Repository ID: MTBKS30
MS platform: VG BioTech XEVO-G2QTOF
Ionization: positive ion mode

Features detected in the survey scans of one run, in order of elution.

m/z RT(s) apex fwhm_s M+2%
409.059 130 1.3e2 1 -
467.055 130 1.3e2 1 -
182.984 130 3.8e2 2 -
96.962 130 1.3e2 2 -
328.200 130 2.2e2 1 -
149.933 130 1.5e2 1 -
157.013 130 1.2e2 2 -
111.020 130 2.9e2 1 -
443.158 130 1.7e2 3 -
321.095 131 2.3e2 3 -
356.102 131 2.1e2 2 -
112.019 131 1.4e2 1 -
121.085 131 1.4e2 1 -
139.034 131 2.5e2 2 -
308.087 131 1.8e2 4 -
166.084 131 1.7e2 3 -
153.130 131 1.5e2 2 -
147.066 131 2.9e2 3 -
171.992 131 2.0e2 5 -
129.017 131 2.0e2 2 -
327.106 131 2.2e2 2 -
147.930 132 1.5e2 1 -
148.061 132 1.3e2 2 -
169.978 132 3.5e2 1 -
368.095 132 3.2e2 2 -
106.064 132 2.8e2 2 -
129.055 132 2.4e2 3 -
102.034 132 1.3e2 1 -
307.080 132 2.5e2 2 -
467.049 132 1.9e2 3 -
251.144 132 1.5e2 2 -
157.050 132 4.0e2 2 -
371.096 132 2.5e2 4 -
113.060 132 1.9e2 1 -
206.043 133 2.5e2 2 -
130.049 133 1.9e2 2 -
129.019 133 1.8e2 3 -
327.119 133 1.6e2 1 -
368.102 133 3.3e2 2 -
154.988 133 2.3e2 1 -
